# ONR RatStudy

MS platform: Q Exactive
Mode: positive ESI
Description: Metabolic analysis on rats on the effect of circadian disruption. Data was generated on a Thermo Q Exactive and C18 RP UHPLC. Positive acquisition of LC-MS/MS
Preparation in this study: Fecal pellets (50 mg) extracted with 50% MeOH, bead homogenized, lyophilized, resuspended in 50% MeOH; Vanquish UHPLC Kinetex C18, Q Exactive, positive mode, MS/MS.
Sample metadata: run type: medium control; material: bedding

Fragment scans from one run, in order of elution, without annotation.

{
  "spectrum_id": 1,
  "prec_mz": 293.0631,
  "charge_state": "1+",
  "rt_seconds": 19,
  "peakList": [[73.029, 4], [85.029, 8], [98.975, 5], [129.031, 7], [147.031, 5], [156.036, 9], [158.997, 4], [162.036, 5], [171.042, 9], [184.049, 5], [191.039, 7], [193.002, 5], [193.055, 9], [201.052, 5], [202.060, 100], [272.065, 5], [293.063, 13]]
}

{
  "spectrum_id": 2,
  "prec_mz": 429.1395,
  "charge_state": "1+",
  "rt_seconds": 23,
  "peakList": [[85.029, 1], [97.029, 1], [135.005, 1], [185.042, 5], [205.047, 11], [267.084, 20], [268.087, 2], [317.084, 6], [337.088, 1], [429.141, 100]]
}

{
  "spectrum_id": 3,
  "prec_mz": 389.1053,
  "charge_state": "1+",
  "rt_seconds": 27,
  "peakList": [[59.945, 2], [76.018, 2], [85.029, 4], [92.897, 2], [140.068, 2], [167.057, 2], [167.070, 11], [177.055, 3], [178.039, 2], [223.065, 3], [318.337, 2], [389.104, 100]]
}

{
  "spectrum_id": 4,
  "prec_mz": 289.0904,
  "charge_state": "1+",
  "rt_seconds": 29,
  "peakList": [[90.977, 6], [97.029, 2], [127.039, 3], [189.007, 7], [207.018, 3], [257.063, 52], [258.067, 6], [289.089, 100]]
}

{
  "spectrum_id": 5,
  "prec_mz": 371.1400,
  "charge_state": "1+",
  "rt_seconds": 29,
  "peakList": [[73.047, 39], [91.057, 100], [92.056, 4], [129.055, 5], [147.065, 6], [167.071, 4], [197.078, 49], [265.038, 6], [268.978, 5], [285.009, 35], [286.010, 12], [303.020, 4], [355.070, 30], [356.072, 15]]
}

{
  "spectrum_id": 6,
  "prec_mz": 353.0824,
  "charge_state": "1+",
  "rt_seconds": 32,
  "peakList": [[85.029, 6], [90.866, 3], [97.028, 4], [139.075, 4], [141.055, 4], [157.086, 4], [353.084, 100]]
}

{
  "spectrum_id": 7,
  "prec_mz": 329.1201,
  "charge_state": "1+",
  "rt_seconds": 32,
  "peakList": [[61.968, 1], [85.029, 3], [98.984, 16], [103.075, 3], [111.967, 2], [140.068, 11], [167.070, 2], [205.780, 2], [329.120, 100]]
}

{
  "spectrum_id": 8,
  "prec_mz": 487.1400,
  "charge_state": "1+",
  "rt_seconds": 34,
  "peakList": [[140.068, 21], [339.244, 3], [350.173, 3], [487.143, 100]]
}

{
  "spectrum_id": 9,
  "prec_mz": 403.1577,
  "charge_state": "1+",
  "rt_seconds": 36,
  "peakList": [[54.910, 2], [85.029, 3], [97.106, 2], [98.975, 2], [104.102, 3], [140.068, 3], [215.126, 13], [223.804, 2], [312.252, 2], [338.893, 2], [403.159, 100]]
}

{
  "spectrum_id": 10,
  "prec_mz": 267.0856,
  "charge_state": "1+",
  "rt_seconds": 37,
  "peakList": [[61.029, 4], [73.029, 8], [84.960, 6], [85.029, 8], [95.086, 4], [97.029, 15], [98.984, 6], [103.039, 4], [115.039, 4], [147.044, 25], [153.055, 17], [161.060, 5], [175.039, 4], [177.055, 100], [178.057, 8], [179.071, 6], [189.055, 5], [192.042, 13], [203.070, 8], [205.049, 13], [206.080, 4], [207.065, 30], [220.905, 5], [227.023, 4], [231.066, 8], [249.076, 8], [250.108, 6], [267.083, 65]]
}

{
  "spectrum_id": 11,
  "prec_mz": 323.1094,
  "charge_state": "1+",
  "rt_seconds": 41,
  "peakList": [[84.960, 5], [130.985, 5], [175.818, 5], [231.956, 5], [272.941, 5], [323.109, 100]]
}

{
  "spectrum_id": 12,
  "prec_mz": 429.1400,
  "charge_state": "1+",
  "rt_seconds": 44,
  "peakList": [[192.039, 13], [218.231, 7], [267.083, 10], [325.129, 8], [398.910, 8], [429.138, 100]]
}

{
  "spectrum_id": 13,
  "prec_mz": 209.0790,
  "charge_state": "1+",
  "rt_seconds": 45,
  "peakList": [[56.965, 12], [84.960, 100], [93.070, 5], [95.086, 11], [102.970, 13], [105.037, 5], [121.065, 13], [125.059, 4], [125.986, 20], [131.049, 4], [135.081, 5], [137.059, 5], [143.997, 37], [149.060, 13], [150.066, 5], [163.039, 6], [168.077, 7], [174.985, 7], [177.055, 24], [184.970, 40], [186.964, 21], [187.028, 30], [192.101, 5], [203.939, 7], [205.039, 6], [209.079, 80]]
}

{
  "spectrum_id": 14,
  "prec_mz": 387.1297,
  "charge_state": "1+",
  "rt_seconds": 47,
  "peakList": [[203.051, 11], [207.063, 39], [232.928, 9], [246.158, 7], [387.126, 100]]
}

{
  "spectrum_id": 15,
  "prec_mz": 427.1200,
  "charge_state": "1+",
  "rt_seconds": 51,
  "peakList": [[54.923, 5], [57.070, 5], [77.896, 6], [135.054, 6], [170.895, 6], [203.128, 14], [229.256, 7], [411.700, 6], [427.121, 100]]
}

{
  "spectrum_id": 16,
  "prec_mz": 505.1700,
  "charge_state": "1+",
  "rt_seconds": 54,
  "peakList": [[110.083, 6], [132.910, 7], [175.037, 11], [477.477, 7], [480.658, 7], [505.168, 100]]
}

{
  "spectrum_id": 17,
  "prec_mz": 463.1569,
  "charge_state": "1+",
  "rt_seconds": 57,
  "peakList": [[50.016, 5], [57.939, 5], [66.977, 7], [73.047, 8], [85.101, 6], [91.058, 8], [92.859, 6], [102.081, 6], [147.066, 8], [149.024, 7], [167.055, 13], [235.058, 100], [246.793, 7], [350.056, 7], [359.030, 12]]
}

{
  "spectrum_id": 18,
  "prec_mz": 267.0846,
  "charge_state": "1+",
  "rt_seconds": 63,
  "peakList": [[84.960, 7], [85.015, 5], [95.085, 6], [98.984, 7], [126.114, 5], [144.878, 5], [193.018, 7], [211.027, 6], [219.066, 23], [220.906, 22], [244.997, 10], [267.084, 100]]
}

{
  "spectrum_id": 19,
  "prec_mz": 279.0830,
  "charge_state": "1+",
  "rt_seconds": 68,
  "peakList": [[57.070, 23], [149.024, 100], [150.027, 9], [167.034, 9], [213.044, 12], [213.922, 10], [228.914, 4], [239.023, 14], [257.033, 27], [279.084, 25]]
}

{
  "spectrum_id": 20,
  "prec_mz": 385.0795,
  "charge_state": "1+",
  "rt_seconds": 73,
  "peakList": [[86.013, 4], [98.975, 7], [140.068, 5], [140.986, 4], [217.073, 6], [219.019, 38], [232.256, 5], [237.029, 27], [250.940, 5], [339.076, 100], [340.079, 28], [357.088, 38], [385.080, 11]]
}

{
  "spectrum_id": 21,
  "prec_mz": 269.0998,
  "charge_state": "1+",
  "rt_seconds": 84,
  "peakList": [[57.070, 5], [66.891, 5], [69.070, 5], [75.886, 5], [84.960, 6], [107.049, 12], [115.039, 13], [121.028, 13], [128.021, 6], [227.973, 8], [247.050, 9], [251.091, 8], [269.100, 100]]
}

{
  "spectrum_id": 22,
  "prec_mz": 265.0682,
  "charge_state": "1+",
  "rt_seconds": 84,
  "peakList": [[84.960, 3], [121.029, 7], [194.996, 13], [213.007, 66], [214.010, 9], [231.018, 23], [232.021, 3], [242.041, 11], [265.068, 100]]
}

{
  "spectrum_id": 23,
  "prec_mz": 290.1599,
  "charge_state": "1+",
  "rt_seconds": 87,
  "peakList": [[59.948, 9], [61.953, 9], [66.920, 9], [84.960, 21], [90.977, 100], [104.864, 10], [136.990, 10], [163.039, 54], [181.049, 15], [215.815, 10], [220.935, 21], [223.059, 14], [231.020, 12], [237.051, 12], [248.900, 21]]
}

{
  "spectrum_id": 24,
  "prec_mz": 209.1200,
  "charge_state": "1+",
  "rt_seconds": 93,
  "peakList": [[84.960, 100], [96.045, 22], [102.970, 22], [121.065, 13], [125.986, 22], [143.997, 51], [149.023, 8], [149.060, 11], [150.066, 11], [167.034, 34], [167.070, 4], [168.077, 11], [177.054, 10], [184.969, 20], [186.965, 13], [191.034, 4]]
}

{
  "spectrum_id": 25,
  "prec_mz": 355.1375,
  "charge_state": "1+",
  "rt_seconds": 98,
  "peakList": [[193.050, 17], [193.084, 2], [194.053, 2], [249.185, 2], [250.080, 2], [323.110, 2], [355.137, 100]]
}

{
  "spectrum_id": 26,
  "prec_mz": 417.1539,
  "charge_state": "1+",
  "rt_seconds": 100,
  "peakList": [[105.068, 1], [136.855, 1], [149.983, 1], [175.037, 13], [176.040, 2], [203.032, 2], [219.017, 5], [227.059, 3], [237.028, 7], [245.071, 2], [253.024, 1], [269.070, 2], [301.996, 2], [371.101, 15], [372.105, 3], [389.111, 6], [409.687, 1], [417.153, 100]]
}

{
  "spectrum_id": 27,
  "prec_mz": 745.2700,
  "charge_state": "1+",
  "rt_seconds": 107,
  "peakList": [[165.055, 6], [185.042, 5], [232.071, 11], [233.078, 9], [395.132, 100], [396.135, 18]]
}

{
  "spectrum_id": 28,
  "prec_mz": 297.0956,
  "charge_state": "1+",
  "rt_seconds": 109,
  "peakList": [[56.965, 15], [84.960, 8], [147.044, 18], [192.039, 100], [193.043, 10], [209.049, 6], [227.059, 46], [232.928, 22], [245.070, 52], [246.073, 8], [250.938, 11], [255.055, 8], [265.068, 35], [273.064, 11], [297.094, 63]]
}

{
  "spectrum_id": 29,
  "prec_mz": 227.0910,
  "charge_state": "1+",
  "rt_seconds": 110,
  "peakList": [[55.018, 11], [56.965, 7], [79.054, 18], [81.070, 8], [84.960, 8], [90.977, 15], [91.054, 10], [93.070, 19], [95.049, 23], [95.085, 8], [98.976, 8], [107.049, 21], [121.065, 61], [123.044, 11], [128.951, 9], [131.049, 15], [135.044, 56], [137.060, 12], [149.060, 60], [151.075, 9], [153.055, 69], [163.076, 8], [163.941, 18], [166.059, 9], [167.034, 14], [167.071, 100], [168.074, 11], [177.055, 87], [178.058, 10], [181.050, 10], [181.086, 12], [183.064, 7], [195.065, 41], [196.069, 8], [209.081, 49], [227.090, 87]]
}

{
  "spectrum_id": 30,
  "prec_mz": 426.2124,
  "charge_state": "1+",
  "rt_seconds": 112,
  "peakList": [[50.041, 5], [56.921, 5], [72.974, 6], [90.877, 6], [102.891, 6], [167.070, 100], [193.084, 8], [203.128, 16], [219.018, 39], [237.028, 60], [240.877, 7], [301.110, 8], [333.359, 8], [345.135, 9], [379.067, 9]]
}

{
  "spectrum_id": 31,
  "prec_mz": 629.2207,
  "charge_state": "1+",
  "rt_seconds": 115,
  "peakList": [[69.034, 6], [165.056, 6], [175.037, 100], [176.040, 6], [203.978, 5], [327.240, 6], [385.123, 5], [399.144, 7], [496.389, 5], [624.281, 6], [629.219, 76]]
}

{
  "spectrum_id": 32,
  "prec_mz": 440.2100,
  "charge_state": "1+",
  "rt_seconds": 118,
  "peakList": [[133.065, 5], [151.075, 7], [169.086, 100], [170.090, 10], [183.102, 14], [211.097, 39], [212.101, 5], [243.123, 18]]
}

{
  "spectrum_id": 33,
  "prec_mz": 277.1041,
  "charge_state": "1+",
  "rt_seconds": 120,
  "peakList": [[60.045, 1], [112.991, 1], [119.049, 1], [147.044, 19], [148.048, 2], [179.107, 1], [182.154, 1], [184.134, 4], [185.012, 2], [202.060, 3], [202.143, 1], [203.022, 1], [210.149, 4], [211.133, 5], [213.923, 3], [228.160, 1], [235.169, 4], [243.123, 1], [245.034, 1], [277.104, 100]]
}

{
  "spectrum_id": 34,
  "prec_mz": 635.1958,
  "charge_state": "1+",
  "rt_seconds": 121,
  "peakList": [[251.089, 100], [252.093, 12], [407.095, 24]]
}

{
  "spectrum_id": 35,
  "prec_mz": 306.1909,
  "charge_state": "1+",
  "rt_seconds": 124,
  "peakList": [[85.029, 11], [95.086, 4], [97.029, 11], [149.096, 4], [151.075, 12], [153.018, 19], [169.086, 100], [170.089, 5], [183.102, 9], [207.137, 7], [209.081, 5], [211.096, 29], [232.071, 5], [237.030, 4], [243.054, 31], [243.123, 12], [246.111, 11], [254.045, 5], [261.065, 14]]
}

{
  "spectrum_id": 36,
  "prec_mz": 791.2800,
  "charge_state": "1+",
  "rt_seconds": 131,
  "peakList": [[399.142, 41], [400.144, 10], [415.137, 100], [416.142, 18]]
}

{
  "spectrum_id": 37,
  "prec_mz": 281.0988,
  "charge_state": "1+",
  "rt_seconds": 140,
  "peakList": [[69.034, 4], [127.039, 6], [137.060, 8], [199.064, 16], [217.075, 100], [218.078, 9], [221.080, 4], [235.085, 40], [240.091, 4], [249.073, 35], [263.090, 8], [281.099, 67]]
}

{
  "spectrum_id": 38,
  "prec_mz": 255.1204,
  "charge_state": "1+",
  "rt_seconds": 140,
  "peakList": [[72.937, 2], [84.960, 3], [90.948, 3], [95.049, 2], [105.070, 3], [107.049, 5], [111.044, 13], [121.028, 4], [121.065, 2], [135.044, 4], [149.023, 15], [149.060, 4], [151.021, 5], [153.054, 4], [167.034, 7], [167.071, 2], [177.055, 5], [181.050, 40], [182.053, 4], [195.065, 3], [205.050, 4], [209.081, 3], [213.923, 2], [215.037, 36], [215.059, 6], [223.061, 3], [231.032, 3], [232.928, 6], [233.048, 24], [233.069, 2], [237.076, 10], [250.938, 2], [255.120, 100]]
}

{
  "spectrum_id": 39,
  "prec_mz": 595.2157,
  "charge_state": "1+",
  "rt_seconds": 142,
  "peakList": [[109.065, 3], [137.060, 17], [165.055, 16], [165.880, 2], [167.070, 3], [175.037, 3], [195.913, 3], [197.081, 37], [198.085, 5], [265.876, 2], [325.105, 4], [383.112, 5], [398.133, 13], [595.216, 100]]
}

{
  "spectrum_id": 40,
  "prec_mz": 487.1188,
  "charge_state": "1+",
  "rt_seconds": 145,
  "peakList": [[85.029, 14], [131.050, 5], [137.060, 22], [140.068, 28], [175.075, 4], [185.042, 8], [232.116, 4], [292.088, 5], [325.069, 95], [326.071, 8], [487.114, 100]]
}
